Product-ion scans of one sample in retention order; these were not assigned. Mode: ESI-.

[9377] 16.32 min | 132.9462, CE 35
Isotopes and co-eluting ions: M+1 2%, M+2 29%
(59.014, 100)  (78.081, 21)  (59.015, 19)  (59.923, 18)

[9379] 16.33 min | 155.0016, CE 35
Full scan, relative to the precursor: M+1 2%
(59.014, 100)  (76.970, 3)

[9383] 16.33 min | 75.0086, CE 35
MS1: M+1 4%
(75.008, 100)  (73.547, 21)

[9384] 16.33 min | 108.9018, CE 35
(78.943, 100)  (58.785, 91)  (61.203, 90)  (58.390, 86)  (96.239, 85)
(85.544, 82)  (80.291, 79)  (85.393, 73)

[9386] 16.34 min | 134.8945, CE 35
(134.894, 100)  (59.013, 61)  (99.925, 41)  (107.938, 28)  (107.036, 25)

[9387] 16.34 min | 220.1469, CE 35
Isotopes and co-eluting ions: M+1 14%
(220.147, 100)  (205.122, 28)  (148.053, 19)  (59.013, 18)  (121.956, 15)
(59.938, 14)  (148.067, 13)  (199.161, 13)

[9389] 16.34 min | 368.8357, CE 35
(132.946, 100)  (126.059, 71)  (199.007, 71)  (86.993, 70)  (220.260, 67)
(125.055, 66)  (282.064, 64)  (290.160, 61)  (96.908, 61)  (302.050, 58)

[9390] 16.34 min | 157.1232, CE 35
(59.014, 100)

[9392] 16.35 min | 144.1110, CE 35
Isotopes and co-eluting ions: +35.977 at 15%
(144.110, 100)  (137.956, 75)  (125.016, 73)  (59.013, 70)  (112.851, 68)
(76.018, 65)

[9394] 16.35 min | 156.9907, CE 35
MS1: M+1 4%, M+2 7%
(59.014, 100)

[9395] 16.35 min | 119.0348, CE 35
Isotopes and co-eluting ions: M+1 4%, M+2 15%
(59.014, 100)

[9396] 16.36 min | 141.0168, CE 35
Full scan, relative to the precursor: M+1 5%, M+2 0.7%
(59.014, 100)

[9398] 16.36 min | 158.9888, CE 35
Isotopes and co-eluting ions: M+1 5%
(59.014, 100)  (61.018, 5)  (60.017, 3)  (151.808, 2)  (147.042, 2)
(76.073, 2)

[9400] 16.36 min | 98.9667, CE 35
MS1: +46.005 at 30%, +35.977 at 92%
(60.993, 100)  (59.013, 43)  (96.121, 20)  (71.060, 20)  (84.067, 19)
(89.881, 18)

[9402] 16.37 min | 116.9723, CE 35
(59.013, 100)  (99.925, 67)  (73.029, 64)  (75.008, 46)  (56.023, 34)

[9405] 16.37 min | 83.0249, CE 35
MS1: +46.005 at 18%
(83.025, 100)  (51.490, 62)  (69.706, 56)

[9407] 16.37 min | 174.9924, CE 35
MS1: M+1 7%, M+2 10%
(59.013, 100)  (81.947, 23)  (138.986, 22)  (76.510, 22)  (65.201, 22)
(50.591, 22)  (71.756, 21)  (61.301, 20)  (68.835, 19)  (55.821, 18)

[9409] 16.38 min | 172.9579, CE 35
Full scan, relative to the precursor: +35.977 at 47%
(154.947, 100)  (59.013, 49)  (150.014, 48)  (149.983, 41)  (66.901, 35)
(103.971, 35)  (163.213, 35)

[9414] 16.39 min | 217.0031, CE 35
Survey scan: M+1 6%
(59.014, 100)  (174.992, 32)  (217.003, 10)  (76.069, 5)

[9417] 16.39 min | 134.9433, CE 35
(59.013, 100)  (99.925, 96)  (77.956, 43)  (62.041, 41)

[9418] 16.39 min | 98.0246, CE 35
(69.674, 100)  (98.024, 91)  (84.721, 87)  (89.099, 81)  (79.685, 78)
(53.575, 72)  (73.278, 70)

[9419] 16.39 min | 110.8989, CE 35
(84.504, 100)  (60.957, 91)  (86.351, 90)  (51.420, 87)  (53.727, 87)
(63.505, 85)  (100.658, 82)  (98.838, 80)  (50.118, 79)  (68.647, 79)

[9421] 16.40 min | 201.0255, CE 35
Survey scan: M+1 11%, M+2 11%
(59.014, 100)  (195.368, 15)  (132.610, 15)  (64.795, 14)  (89.096, 14)
(80.403, 14)  (136.731, 13)  (99.498, 13)  (168.074, 13)

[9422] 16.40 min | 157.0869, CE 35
(59.014, 100)

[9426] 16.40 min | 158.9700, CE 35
(59.014, 100)  (61.018, 5)  (60.017, 3)  (150.000, 3)  (150.013, 2)
(137.899, 2)

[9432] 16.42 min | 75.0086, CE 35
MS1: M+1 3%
(75.008, 100)  (57.549, 26)  (71.111, 25)  (72.664, 24)

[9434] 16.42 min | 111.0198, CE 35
(111.019, 100)  (81.312, 62)  (64.314, 56)  (105.846, 52)  (90.694, 52)
(88.220, 47)  (54.293, 47)  (104.376, 45)

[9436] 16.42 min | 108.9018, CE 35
(99.182, 100)  (67.212, 86)  (87.293, 82)  (58.190, 79)  (73.134, 75)
(65.665, 75)  (60.630, 74)  (65.209, 72)

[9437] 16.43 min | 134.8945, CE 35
(134.894, 100)  (59.013, 64)  (99.925, 60)  (56.052, 31)  (107.119, 28)
(82.042, 27)  (65.961, 25)

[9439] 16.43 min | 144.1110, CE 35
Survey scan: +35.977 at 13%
(61.988, 100)  (90.970, 43)  (62.912, 41)

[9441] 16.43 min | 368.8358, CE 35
(132.946, 100)  (59.013, 99)  (70.057, 77)  (325.364, 74)  (171.102, 74)

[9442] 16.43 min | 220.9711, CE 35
(59.013, 100)  (166.983, 93)  (205.123, 59)  (82.949, 50)  (141.062, 48)
(138.960, 46)

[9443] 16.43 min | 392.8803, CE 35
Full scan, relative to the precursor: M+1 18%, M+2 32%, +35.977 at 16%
(59.014, 100)  (241.725, 26)  (150.008, 24)  (86.884, 23)  (175.957, 23)
(59.015, 22)  (359.057, 21)  (117.861, 21)  (174.019, 20)

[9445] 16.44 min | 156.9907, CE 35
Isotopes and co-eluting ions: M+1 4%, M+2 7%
(59.014, 100)

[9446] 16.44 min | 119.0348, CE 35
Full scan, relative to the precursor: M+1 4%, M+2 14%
(59.014, 100)

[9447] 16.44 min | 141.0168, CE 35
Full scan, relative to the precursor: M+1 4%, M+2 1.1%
(59.014, 100)  (78.918, 1)

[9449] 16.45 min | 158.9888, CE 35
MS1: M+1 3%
(59.014, 100)  (61.018, 6)  (99.067, 2)  (50.056, 2)

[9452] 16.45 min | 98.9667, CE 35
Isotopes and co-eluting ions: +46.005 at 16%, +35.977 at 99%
(60.993, 100)  (59.013, 42)  (62.158, 38)  (69.110, 26)  (69.309, 25)

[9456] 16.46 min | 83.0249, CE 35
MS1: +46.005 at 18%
(83.025, 100)  (76.812, 50)  (58.235, 47)

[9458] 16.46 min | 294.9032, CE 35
(59.013, 100)  (90.084, 11)  (215.049, 11)  (52.958, 10)  (77.106, 10)
(239.847, 10)  (174.826, 10)

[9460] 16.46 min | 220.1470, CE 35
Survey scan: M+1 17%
(220.146, 100)  (205.123, 49)  (166.983, 45)  (150.006, 24)  (150.000, 22)
(148.052, 21)  (195.812, 21)  (96.917, 19)

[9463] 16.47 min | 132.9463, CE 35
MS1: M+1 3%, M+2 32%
(59.014, 100)  (69.687, 24)  (71.013, 20)  (70.597, 20)  (61.280, 19)
(79.258, 18)  (53.762, 17)  (115.246, 16)

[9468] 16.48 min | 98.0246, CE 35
(90.246, 100)  (89.174, 95)  (63.781, 90)  (55.816, 88)  (98.024, 84)
(74.612, 82)  (56.496, 81)

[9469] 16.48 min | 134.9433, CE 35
(99.925, 100)  (59.013, 91)  (107.035, 53)  (93.911, 41)

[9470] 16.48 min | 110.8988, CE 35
(71.354, 100)  (71.763, 81)  (79.092, 81)  (82.788, 75)  (70.326, 75)
(65.142, 70)

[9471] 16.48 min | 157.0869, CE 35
(59.014, 100)

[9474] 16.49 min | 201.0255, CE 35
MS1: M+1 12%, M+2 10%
(59.014, 100)  (201.025, 18)  (174.204, 16)  (179.810, 16)  (61.013, 15)
(145.880, 14)

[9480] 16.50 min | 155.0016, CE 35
(59.014, 100)  (76.970, 2)  (68.014, 1)

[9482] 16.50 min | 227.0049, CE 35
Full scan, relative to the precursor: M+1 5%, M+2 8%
(59.014, 100)  (166.983, 20)  (148.973, 13)  (86.915, 4)

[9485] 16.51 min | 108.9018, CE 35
(84.078, 100)  (104.902, 100)  (50.990, 97)  (102.135, 95)  (60.018, 87)
(57.013, 82)

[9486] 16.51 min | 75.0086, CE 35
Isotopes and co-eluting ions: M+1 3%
(75.008, 100)  (66.261, 20)  (67.733, 18)

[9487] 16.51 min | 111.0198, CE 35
(111.019, 100)  (102.930, 78)  (50.268, 73)  (85.404, 72)  (78.613, 70)
(81.809, 69)  (69.515, 65)

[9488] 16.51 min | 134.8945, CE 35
(134.894, 100)  (59.013, 71)  (99.925, 49)  (104.985, 27)  (63.043, 27)
(52.083, 24)

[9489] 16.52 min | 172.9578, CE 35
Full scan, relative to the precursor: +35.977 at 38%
(154.947, 100)  (155.277, 33)  (106.233, 32)  (72.848, 29)  (70.212, 28)
(51.849, 28)  (69.932, 27)  (52.887, 25)

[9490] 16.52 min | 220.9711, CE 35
(59.013, 100)  (131.132, 58)  (174.005, 52)  (150.043, 48)  (96.047, 47)
(166.983, 46)

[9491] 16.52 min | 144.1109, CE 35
(61.988, 100)  (144.111, 54)  (112.033, 51)  (124.152, 51)  (50.024, 49)
(75.062, 48)  (65.000, 45)  (52.957, 43)

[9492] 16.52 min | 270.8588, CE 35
(59.013, 100)  (64.093, 61)  (66.930, 59)  (196.155, 58)  (168.857, 57)

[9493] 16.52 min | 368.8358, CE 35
(132.946, 100)  (227.195, 68)  (208.105, 61)  (64.897, 56)  (317.955, 55)
(218.245, 54)

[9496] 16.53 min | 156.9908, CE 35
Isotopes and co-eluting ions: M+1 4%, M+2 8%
(59.014, 100)

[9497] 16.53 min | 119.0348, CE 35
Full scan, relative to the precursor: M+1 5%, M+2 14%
(59.014, 100)

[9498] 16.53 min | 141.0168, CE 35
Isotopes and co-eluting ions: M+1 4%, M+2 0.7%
(59.014, 100)

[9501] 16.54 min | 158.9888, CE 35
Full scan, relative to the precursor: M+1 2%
(59.014, 100)  (61.018, 5)  (60.017, 2)  (133.041, 2)  (75.022, 2)
(154.863, 2)

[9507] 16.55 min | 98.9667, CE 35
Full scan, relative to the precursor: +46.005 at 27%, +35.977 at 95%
(60.993, 100)  (59.013, 29)  (79.819, 27)  (61.586, 26)  (55.818, 25)
(76.577, 24)  (68.198, 23)  (91.722, 22)  (51.441, 22)  (87.463, 22)

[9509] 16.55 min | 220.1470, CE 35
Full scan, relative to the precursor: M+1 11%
(220.146, 100)  (205.123, 42)  (166.983, 21)  (59.013, 19)  (181.811, 17)
(136.019, 17)  (148.053, 15)  (210.158, 15)

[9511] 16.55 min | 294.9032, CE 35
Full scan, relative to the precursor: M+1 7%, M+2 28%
(59.014, 100)  (149.999, 20)  (251.077, 12)  (149.974, 12)  (149.987, 11)
(167.192, 11)  (267.894, 11)  (150.005, 11)  (264.785, 10)  (100.007, 10)

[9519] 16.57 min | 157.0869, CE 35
(59.014, 100)

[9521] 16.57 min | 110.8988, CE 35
(50.279, 100)  (55.674, 85)

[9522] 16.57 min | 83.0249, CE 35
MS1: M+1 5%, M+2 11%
(83.025, 100)  (54.144, 73)  (52.521, 65)  (60.726, 57)  (70.042, 55)
(53.794, 50)

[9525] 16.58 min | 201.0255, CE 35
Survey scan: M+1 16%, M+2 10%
(59.014, 100)  (75.022, 14)  (72.926, 13)  (73.914, 12)

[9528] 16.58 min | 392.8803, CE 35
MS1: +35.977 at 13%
(59.013, 100)  (156.990, 54)  (149.987, 46)  (185.785, 43)  (95.963, 39)
(138.179, 38)  (164.056, 35)  (161.926, 35)  (83.909, 35)

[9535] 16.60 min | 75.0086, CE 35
(75.008, 100)  (72.697, 37)  (51.316, 33)  (65.697, 30)  (59.022, 29)
(57.425, 27)

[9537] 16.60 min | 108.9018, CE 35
(67.030, 100)  (61.068, 87)  (74.073, 85)  (58.956, 68)

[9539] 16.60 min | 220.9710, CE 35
(59.013, 100)  (166.983, 65)  (86.985, 52)  (205.123, 51)  (148.053, 49)
(74.960, 40)  (114.998, 38)  (141.040, 37)  (98.029, 37)  (66.980, 37)

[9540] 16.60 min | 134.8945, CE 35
(134.894, 100)  (99.925, 48)  (59.014, 44)  (75.966, 28)  (128.121, 28)
(55.925, 25)

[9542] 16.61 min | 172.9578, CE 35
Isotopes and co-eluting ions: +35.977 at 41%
(154.947, 100)  (70.196, 33)  (106.204, 33)  (113.744, 33)  (84.030, 32)
(57.494, 30)  (60.409, 29)

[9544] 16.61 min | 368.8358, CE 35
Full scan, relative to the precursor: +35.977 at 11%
(132.946, 100)  (59.013, 85)  (168.192, 67)  (99.064, 67)  (271.209, 66)
(53.932, 65)  (77.882, 62)  (70.930, 60)  (55.939, 56)

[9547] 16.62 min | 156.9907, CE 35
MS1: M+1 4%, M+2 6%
(59.014, 100)

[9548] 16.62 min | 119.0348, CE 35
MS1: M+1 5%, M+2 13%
(59.014, 100)

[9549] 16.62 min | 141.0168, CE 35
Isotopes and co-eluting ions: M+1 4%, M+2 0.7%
(59.014, 100)  (78.918, 1)

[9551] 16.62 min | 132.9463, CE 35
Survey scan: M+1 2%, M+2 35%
(59.014, 100)  (114.003, 17)  (91.964, 16)  (107.098, 15)  (80.058, 15)

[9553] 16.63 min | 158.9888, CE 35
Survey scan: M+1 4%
(59.014, 100)  (61.018, 5)  (58.281, 2)  (90.045, 2)  (71.305, 2)
(65.259, 2)  (102.236, 2)  (59.778, 2)  (123.476, 2)  (67.682, 2)

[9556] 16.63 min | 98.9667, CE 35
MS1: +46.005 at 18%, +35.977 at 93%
(60.993, 100)  (60.994, 23)  (60.332, 22)  (59.014, 21)  (51.295, 21)
(75.835, 21)  (53.534, 21)  (56.734, 21)  (85.600, 20)  (69.393, 19)

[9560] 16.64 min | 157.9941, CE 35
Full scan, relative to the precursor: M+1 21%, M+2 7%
(59.014, 100)  (60.017, 34)  (72.968, 2)

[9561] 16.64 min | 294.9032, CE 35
(59.014, 100)  (260.019, 16)  (93.900, 12)  (229.856, 12)  (231.254, 11)
(138.914, 11)

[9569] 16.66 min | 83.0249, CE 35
(66.969, 100)  (64.931, 96)  (62.084, 93)  (50.003, 91)  (50.052, 88)
(65.014, 85)  (64.028, 82)  (79.093, 82)  (56.070, 81)  (78.977, 81)

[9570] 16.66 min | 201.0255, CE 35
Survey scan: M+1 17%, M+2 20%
(59.014, 100)  (87.932, 13)  (110.067, 12)  (80.999, 11)  (124.889, 11)

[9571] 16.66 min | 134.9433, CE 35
(99.925, 100)  (59.013, 82)  (71.925, 40)  (63.966, 38)  (61.065, 34)
(57.000, 31)

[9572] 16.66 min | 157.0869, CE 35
(59.014, 100)

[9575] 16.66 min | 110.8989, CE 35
(57.529, 100)  (58.178, 98)  (57.510, 96)  (62.535, 84)  (91.800, 81)
(69.216, 81)  (63.186, 77)  (82.132, 74)  (58.918, 73)

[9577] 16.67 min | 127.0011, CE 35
(59.013, 100)  (96.928, 23)  (52.045, 21)  (66.958, 20)  (93.925, 20)
(77.920, 19)

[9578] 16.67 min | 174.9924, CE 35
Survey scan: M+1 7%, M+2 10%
(59.014, 100)  (64.088, 25)  (54.945, 24)  (170.068, 19)

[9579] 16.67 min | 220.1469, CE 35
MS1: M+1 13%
(220.147, 100)  (205.123, 32)  (148.053, 19)  (150.001, 16)  (150.014, 14)
(59.013, 14)  (114.048, 13)  (149.976, 12)  (159.198, 12)  (64.890, 10)

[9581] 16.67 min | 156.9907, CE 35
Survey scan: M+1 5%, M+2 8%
(59.014, 100)

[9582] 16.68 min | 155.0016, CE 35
(59.014, 100)  (76.969, 2)

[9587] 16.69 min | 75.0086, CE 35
(75.008, 100)  (61.241, 34)  (69.955, 28)  (68.861, 26)  (70.277, 25)

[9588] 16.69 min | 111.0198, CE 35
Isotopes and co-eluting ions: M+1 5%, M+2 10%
(111.019, 100)  (94.606, 86)  (97.978, 85)  (55.079, 79)  (58.601, 72)
(60.477, 65)

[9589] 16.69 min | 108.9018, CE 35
(60.113, 100)  (65.809, 95)  (74.889, 85)  (51.418, 85)  (72.963, 84)
(50.748, 80)  (64.682, 73)  (75.610, 71)

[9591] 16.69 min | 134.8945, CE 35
(134.894, 100)  (59.013, 79)  (99.925, 54)  (130.018, 24)  (50.913, 23)
(112.959, 22)  (54.072, 21)  (60.048, 21)

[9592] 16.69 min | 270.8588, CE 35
(64.256, 100)  (102.959, 90)  (72.296, 85)  (79.668, 84)  (174.501, 83)
(67.414, 81)  (230.123, 77)  (51.189, 76)  (69.240, 75)  (78.033, 75)

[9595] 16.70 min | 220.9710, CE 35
(59.013, 100)  (166.983, 95)  (127.070, 35)  (104.057, 34)

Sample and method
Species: Vibrio cholerae
Instrument: Thermo Fusion Orbitrap
Method: hilic neg
Material: bacterial cells
Genotype: wild type
Strain: N16961 background
Run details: sample source: Bacterial origin
Dataset: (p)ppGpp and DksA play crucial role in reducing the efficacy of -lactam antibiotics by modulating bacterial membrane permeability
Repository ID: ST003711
